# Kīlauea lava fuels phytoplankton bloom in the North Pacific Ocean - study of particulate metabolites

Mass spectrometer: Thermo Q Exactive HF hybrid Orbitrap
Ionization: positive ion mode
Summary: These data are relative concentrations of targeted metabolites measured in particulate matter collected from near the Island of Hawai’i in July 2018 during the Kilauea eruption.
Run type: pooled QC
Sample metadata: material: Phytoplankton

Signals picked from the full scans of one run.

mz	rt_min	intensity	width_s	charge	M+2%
293.999	12.92	1.0e5	3	-	-
339.855	12.92	1.0e5	3	-	-
219.976	12.92	9.8e4	4	-	-
155.987	12.92	9.8e4	4	-	-
152.036	12.92	9.7e4	7	-	-
149.988	12.92	9.6e4	4	-	-
176.952	12.92	9.5e4	3	-	-
492.816	12.92	9.5e4	4	-	-
203.022	12.92	8.8e4	4	-	-
186.956	12.92	8.1e4	5	-	-
200.012	12.92	7.6e4	4	-	-
115.964	12.92	7.4e4	4	-	-
304.385	12.92	7.3e4	4	-	-
536.821	12.92	7.2e4	4	-	-
179.014	12.92	7.1e4	4	-	-
205.928	12.92	7.1e4	2	-	-
327.878	12.92	7.0e4	12	-	-
140.951	12.92	7.0e4	5	-	-
301.887	12.92	6.8e4	3	-	-
224.988	12.92	6.7e4	6	-	-
345.895	12.92	6.7e4	3	-	-
167.982	12.92	6.6e4	4	-	-
160.984	12.92	6.5e4	3	-	-
275.889	12.92	6.3e4	4	-	-
124.956	12.92	6.0e4	5	-	-
270.910	12.92	6.0e4	3	-	-
317.900	12.92	5.9e4	2	-	-
168.999	12.92	5.4e4	4	-	-
270.886	12.92	5.3e4	3	-	-
169.472	12.92	5.1e4	2	-	-
189.959	12.92	5.0e4	5	-	-
293.855	12.92	4.9e4	3	-	-
225.959	12.92	4.2e4	8	-	-
185.007	12.92	4.0e4	4	-	-
282.857	12.92	3.7e4	5	-	-
211.004	12.92	3.4e4	6	-	-
284.854	12.92	3.3e4	3	-	-
529.849	12.93	4.5e4	4	-	-
166.983	12.93	3.1e4	4	-	-
371.315	12.94	7.1e4	2	-	-
535.838	12.95	4.7e5	4	1	-
494.812	12.95	4.1e5	4	1	-
228.933	12.95	2.1e5	4	-	-
102.092	12.95	1.3e5	30	-	-
533.843	12.95	1.0e5	4	-	-
512.822	12.95	8.6e4	3	-	-
197.993	12.95	6.2e4	13	-	-
94.546	12.96	2.7e5	258	-	-
95.050	12.97	7.5e4	13	-	-
102.089	12.97	5.8e4	10	-	-
145.075	12.97	5.2e4	16	-	-
122.619	12.97	4.6e4	7	-	-
185.023	12.98	1.5e5	104	-	-
208.575	12.99	2.6e5	53	-	-
293.930	12.99	5.6e4	158	-	-
224.971	12.99	5.2e4	303	-	-
143.562	12.99	4.4e4	19	-	-
336.868	12.99	3.2e4	6	-	-
189.060	13.00	4.5e4	12	-	-
201.011	13.02	6.6e4	260	-	-
147.073	13.02	3.6e4	12	-	-
139.103	13.02	3.2e4	10	-	-
317.940	13.03	4.9e4	31	-	-
146.518	13.05	3.5e4	40	-	-
319.937	13.05	4.0e4	23	-	-
110.522	13.06	4.1e5	1	-	-
392.830	13.06	3.6e4	66	-	-
304.690	13.06	3.4e4	29	-	-
103.956	13.08	3.0e5	5	-	-
95.050	13.08	7.6e4	73	-	-
394.827	13.08	4.3e4	55	-	-
211.984	13.09	1.5e5	132	-	-
144.890	13.10	8.0e4	7	-	-
213.924	13.10	4.8e4	7	-	-
144.532	13.10	3.1e4	13	-	-
101.768	13.10	3.1e4	5	-	-
102.088	13.11	8.6e4	4	-	-
145.434	13.11	3.1e4	17	-	-
288.939	13.11	3.8e4	40	-	-
391.284	13.12	3.4e5	4	1	-
98.512	13.12	2.6e5	10	-	-
114.092	13.15	2.8e5	15	-	-
132.035	13.15	5.3e4	12	-	-
179.126	13.15	3.5e4	227	-	-
220.078	13.16	4.2e4	2	-	-
230.916	13.16	3.3e4	137	-	-
101.980	13.16	9.8e4	4	-	-
213.925	13.16	5.3e4	4	-	-
195.102	13.16	3.2e4	114	-	-
91.030	13.19	1.5e5	247	-	-
105.045	13.19	1.2e5	8	-	-
101.071	13.20	2.3e5	200	-	-
143.060	13.20	2.9e5	137	-	-
98.512	13.25	2.5e5	5	-	-
147.073	13.26	3.7e4	3	-	-
102.088	13.26	8.6e4	2	-	-
145.073	13.26	8.4e4	3	-	-
122.618	13.26	6.4e4	3	-	-
214.253	13.26	4.7e4	4	-	-
138.931	13.26	3.5e4	8	-	-
101.980	13.27	9.2e4	4	-	-
144.890	13.27	8.9e4	4	-	-
122.475	13.27	6.7e4	4	-	-
146.886	13.27	4.0e4	5	-	-
216.940	13.28	2.7e5	169	-	-
105.045	13.28	1.2e5	9	-	-
125.045	13.30	5.5e4	6	-	-
183.945	13.32	3.5e4	68	-	-
109.023	13.33	3.5e5	35	-	-
102.091	13.33	9.2e4	3	-	-
311.905	13.34	4.2e4	42	-	-
334.872	13.34	3.8e4	51	-	-
110.522	13.35	4.4e5	5	-	-
145.075	13.36	6.0e4	2	-	-
113.060	13.36	3.2e4	144	-	-
98.512	13.38	2.6e5	25	-	-
101.981	13.38	7.3e4	3	-	-
144.890	13.38	7.4e4	3	-	-
146.886	13.38	3.6e4	7	-	-
144.532	13.41	3.1e4	6	-	-
105.954	13.44	1.4e5	10	-	-
102.092	13.45	1.1e5	6	-	-
94.066	13.45	1.9e5	8	-	-
105.045	13.46	1.2e5	5	-	-
114.092	13.46	3.0e5	17	-	-
213.925	13.47	5.6e4	5	-	-
111.538	13.47	5.1e4	11	-	-
95.061	13.48	8.7e4	360	-	-
144.890	13.48	7.7e4	2	-	-
101.980	13.48	7.6e4	2	-	-
104.031	13.50	3.3e5	73	-	-
419.315	13.50	4.0e4	9	-	-
101.071	13.51	2.3e5	19	-	-
110.522	13.51	4.5e5	13	-	-
122.618	13.51	5.0e4	9	-	-
193.063	13.52	3.7e4	4	-	-
160.023	13.52	3.2e4	113	-	-
214.252	13.53	5.1e4	8	-	-
147.073	13.53	3.3e4	9	-	-
417.703	13.55	3.3e4	93	-	-
145.073	13.56	7.3e4	4	-	-
214.255	13.56	4.6e4	3	-	-
145.075	13.58	5.5e4	3	-	-
122.619	13.58	4.1e4	5	-	-
95.086	13.58	3.1e4	117	-	-
144.892	13.58	4.7e4	2	-	-
101.981	13.58	3.7e4	3	-	-
102.092	13.60	9.9e4	1	-	-
132.035	13.61	4.6e4	3	-	-
102.092	13.62	1.1e5	3	-	-
214.943	13.63	3.9e5	168	-	-
130.159	13.64	3.8e4	26	-	-
103.956	13.65	3.0e5	75	-	-
481.472	13.65	3.5e4	4	-	-
195.088	13.65	3.2e4	60	-	-
110.522	13.66	4.1e5	14	-	-
105.045	13.67	1.2e5	10	-	-
107.061	13.69	4.2e4	216	-	-
175.913	13.70	5.4e4	113	-	-
223.162	13.71	3.9e4	104	-	-
132.035	13.72	4.1e4	7	-	-
217.943	13.74	9.4e4	2	-	-
144.890	13.75	1.0e5	3	-	-
101.980	13.75	8.6e4	2	-	-
122.475	13.75	6.6e4	3	-	-
213.925	13.75	6.0e4	2	-	-
291.933	13.75	5.0e4	212	-	-
146.886	13.75	4.8e4	3	-	-
114.092	13.76	2.8e5	79	-	-
145.075	13.76	5.5e4	2	-	-
98.512	13.77	2.0e5	9	-	-
214.256	13.78	3.9e4	8	-	-
102.088	13.79	5.4e4	4	-	-
122.618	13.79	4.1e4	7	-	-
102.092	13.79	1.1e5	5	-	-
477.294	13.80	1.2e5	3	1	-
494.320	13.80	9.0e4	4	1	-
213.924	13.81	3.9e4	4	-	-
132.035	13.84	4.8e4	6	-	-
145.075	13.84	4.5e4	4	-	-
131.534	13.86	3.9e5	6	-	-
98.512	13.86	1.9e5	2	-	-
94.066	13.86	1.7e5	19	-	-
102.092	13.86	1.2e5	4	-	-
110.522	13.86	4.0e5	22	-	-
112.018	13.86	1.8e5	81	-	-
91.030	13.87	1.5e5	13	-	-
109.023	13.89	3.2e5	3	-	-
102.092	13.89	1.2e5	2	-	-
531.408	13.89	9.7e4	3	1	-
339.068	13.89	3.2e4	28	-	-
105.045	13.90	1.3e5	8	-	-
145.073	13.90	6.5e4	4	-	-
92.037	13.91	4.5e5	249	-	-
213.923	13.91	5.6e4	3	-	-
122.475	13.91	5.3e4	2	-	-
214.253	13.91	4.6e4	6	-	-
122.618	13.91	3.9e4	4	-	-
131.534	13.92	3.5e5	82	-	-
94.066	13.92	1.7e5	5	-	-
124.544	13.95	2.7e5	22	-	-
102.092	13.97	1.3e5	3	-	-
132.035	13.99	4.4e4	8	-	-
145.434	13.99	3.1e4	17	-	-
94.066	14.02	1.8e5	24	-	-
145.073	14.02	6.4e4	3	-	-
214.256	14.02	4.1e4	3	-	-
140.021	14.03	2.0e5	11	-	-
144.890	14.03	9.7e4	2	-	-
101.980	14.03	7.3e4	3	-	-
122.476	14.03	5.6e4	4	-	-
145.075	14.03	5.0e4	6	-	-
111.522	14.04	5.7e4	17	-	-
109.023	14.04	3.0e5	18	-	-
105.045	14.05	1.4e5	5	-	-
509.504	14.05	8.5e4	4	1	-
132.035	14.05	4.2e4	6	-	-
670.467	14.06	3.8e4	4	1	-
102.092	14.09	1.1e5	5	-	-
133.530	14.09	3.2e4	82	-	-
132.035	14.11	4.0e4	2	-	-
105.045	14.12	1.2e5	10	-	-
384.691	14.13	3.2e4	132	-	-
537.536	14.15	6.2e4	16	-	-
91.030	14.16	1.5e5	12	-	-
105.954	14.16	1.4e5	46	-	-
143.562	14.18	4.7e4	23	-	-
113.518	14.19	3.5e4	6	-	-
124.544	14.20	2.5e5	11	-	-
233.872	14.20	2.1e5	177	-	-
109.023	14.20	2.7e5	57	-	-
110.522	14.21	3.2e5	2	-	-
101.981	14.22	3.5e4	4	-	-
144.892	14.23	5.3e4	3	-	-
145.074	14.24	8.3e4	4	-	-
102.088	14.24	5.4e4	4	-	-
310.862	14.24	4.7e4	138	-	-
122.618	14.24	4.6e4	3	-	-
235.869	14.24	7.4e4	158	-	-
144.890	14.25	9.2e4	5	-	-
110.522	14.25	3.1e5	2	-	-
145.076	14.26	4.2e4	5	-	-
102.092	14.27	9.9e4	4	-	-
111.522	14.28	4.0e4	7	-	-
536.166	14.28	2.6e5	3	1	31
308.865	14.28	3.5e4	93	-	-
110.522	14.29	3.0e5	4	-	-
105.045	14.29	1.2e5	4	-	-
91.030	14.36	1.5e5	11	-	-
102.092	14.41	1.2e5	7	-	-
698.499	14.41	3.7e4	4	1	-
130.533	14.41	2.6e5	81	-	-
105.045	14.42	1.2e5	3	-	-
102.092	14.43	1.3e5	6	-	-
145.073	14.43	7.0e4	3	-	-
582.593	14.43	5.9e4	4	1	-
559.517	14.43	1.1e5	4	1	-
182.027	14.43	3.7e4	41	-	-
134.096	14.44	3.3e4	19	-	-
178.036	14.44	3.2e4	7	-	-
547.400	14.45	4.4e4	3	-	-
132.056	14.45	4.1e4	284	-	-
110.522	14.46	3.0e5	9	-	-
91.030	14.48	1.5e5	8	-	-
199.054	14.49	5.3e4	22	-	-
142.004	14.50	3.4e4	15	-	-
110.522	14.51	2.7e5	4	-	-
213.924	14.53	5.9e4	8	-	-
102.092	14.53	1.3e5	5	-	-
111.522	14.54	5.1e4	19	-	-
105.045	14.54	1.2e5	4	-	-
91.030	14.55	1.4e5	7	-	-
565.567	14.55	5.6e4	18	-	-
144.892	14.58	7.6e4	3	-	-
214.254	14.59	5.8e4	5	-	-
122.619	14.59	3.3e4	5	-	-
145.073	14.59	9.1e4	5	-	-
102.088	14.59	4.7e4	6	-	-
165.071	14.59	4.3e4	43	-	-
147.074	14.59	4.0e4	8	-	-
110.522	14.60	3.0e5	33	-	-
95.546	14.60	3.8e4	18	-	-
347.792	14.60	4.0e4	63	-	-
231.875	14.61	2.1e5	177	-	-
289.833	14.61	9.2e4	180	-	-
144.890	14.61	9.2e4	3	-	-
213.924	14.61	6.0e4	3	3	-
101.980	14.61	4.8e4	7	-	-
122.476	14.61	4.2e4	7	-	-
105.045	14.62	1.1e5	2	-	-
146.886	14.62	3.8e4	4	-	-
214.252	14.62	3.7e4	5	-	-
351.786	14.63	3.3e4	109	-	-
102.092	14.63	1.1e5	3	-	-
184.030	14.64	1.9e5	315	-	-
520.436	14.64	7.9e4	3	1	-
293.827	14.64	6.6e4	168	-	-
407.747	14.64	4.7e4	61	-	-
95.044	14.65	3.3e5	258	-	-
307.803	14.65	3.8e4	101	-	-
426.676	14.65	3.4e4	17	-	-
123.040	14.65	6.9e5	177	-	-
105.045	14.65	1.2e5	2	-	-
310.759	14.65	4.7e4	54	-	-
512.504	14.66	8.3e4	6	1	-
104.037	14.66	6.4e4	314	-	-
105.045	14.68	1.1e5	1	-	-
102.092	14.69	1.1e5	2	-	-
91.030	14.70	1.4e5	5	-	-
105.045	14.71	1.2e5	4	-	-
409.744	14.71	3.9e4	62	-	-
133.063	14.71	3.7e4	173	-	-
112.051	14.73	3.2e4	119	-	-
144.532	14.75	3.5e4	4	-	-
145.434	14.75	3.4e4	4	-	-
610.184	14.75	7.6e4	3	1	43
91.030	14.78	1.4e5	3	-	-
587.549	14.79	9.9e4	4	1	-
610.625	14.79	5.4e4	4	1	-
103.956	14.81	3.1e5	37	-	-
308.762	14.81	5.3e4	135	-	-
111.522	14.81	3.6e4	16	-	-
101.071	14.81	3.0e5	76	1	-
106.053	14.81	6.6e4	229	-	-
144.892	14.81	5.4e4	4	-	-
145.075	14.81	4.2e4	3	-	-
91.030	14.82	1.4e5	2	-	-
105.045	14.83	1.3e5	3	-	-
102.092	14.84	1.1e5	9	-	-
144.889	14.84	8.6e4	2	-	-
145.073	14.84	8.3e4	1	-	-
214.253	14.84	4.2e4	1	-	-
147.074	14.84	3.7e4	3	-	-
102.088	14.84	3.5e4	4	-	-
102.092	14.89	1.2e5	1	-	-
144.890	14.90	8.4e4	2	-	-
213.925	14.90	4.8e4	3	-	-
685.436	14.90	4.3e4	3	1	-
146.886	14.90	3.9e4	3	-	-
101.980	14.90	3.9e4	3	-	-
122.476	14.90	3.3e4	2	-	-
145.076	14.90	3.3e4	2	-	-
680.480	14.90	2.8e5	3	1	11
708.512	14.90	1.8e5	3	1	14
91.030	14.91	1.4e5	6	-	-
215.089	14.91	6.3e4	6	-	-
147.073	14.92	3.6e4	3	-	-
145.434	14.92	3.2e4	5	-	-
105.045	14.94	1.3e5	4	-	-
132.035	14.95	4.4e4	15	-	-
366.721	14.95	3.2e4	54	-	-
91.030	14.95	1.3e5	1	-	-
324.736	14.95	3.7e4	114	-	-
95.050	14.96	4.2e4	27	-	-
93.041	14.97	3.6e4	303	-	-
102.092	14.97	1.1e5	2	-	-
145.074	14.97	7.2e4	3	-	-
214.254	14.97	4.2e4	2	-	-
147.074	14.97	3.3e4	3	-	-
105.045	14.98	1.2e5	2	-	-
144.891	14.99	7.6e4	2	-	-
213.925	14.99	4.1e4	4	-	-
306.765	14.99	3.6e4	98	-	-
146.887	14.99	3.4e4	6	-	-
101.980	14.99	3.1e4	6	-	-
102.092	15.00	1.1e5	8	-	-
114.092	15.00	2.2e5	10	-	-
91.030	15.01	1.4e5	3	-	-
291.830	15.01	1.2e5	183	-	-
144.532	15.01	3.8e4	4	-	-
145.434	15.01	3.4e4	5	-	-
105.045	15.05	1.2e5	4	-	-
312.859	15.07	3.2e4	103	-	-
91.030	15.08	1.3e5	3	-	-
141.006	15.09	4.6e4	236	-	-
476.279	15.09	3.5e4	180	-	-
111.522	15.09	3.2e4	8	-	-
349.789	15.10	4.7e4	124	-	-
145.075	15.10	4.4e4	6	-	-
123.550	15.11	3.8e4	5	-	-
105.045	15.11	1.2e5	2	-	-
593.598	15.12	2.5e5	6	1	11
110.522	15.12	2.0e5	2	-	-
144.890	15.12	7.7e4	3	-	-
213.925	15.12	3.8e4	4	-	-
91.030	15.13	1.4e5	3	-	-
112.018	15.13	1.3e5	65	-	-
102.092	15.14	1.0e5	2	-	-
105.045	15.15	1.1e5	3	-	-
110.522	15.16	2.0e5	2	-	-
144.890	15.16	7.1e4	3	-	-
123.550	15.18	3.9e4	14	-	-
110.522	15.19	1.9e5	2	-	-
105.045	15.21	1.3e5	4	-	-
115.060	15.23	3.4e4	14	-	-
110.522	15.23	1.9e5	14	-	-
91.030	15.25	1.5e5	8	-	-
540.535	15.25	7.5e4	7	1	-
105.045	15.26	1.2e5	3	-	-
91.030	15.28	1.4e5	9	-	-
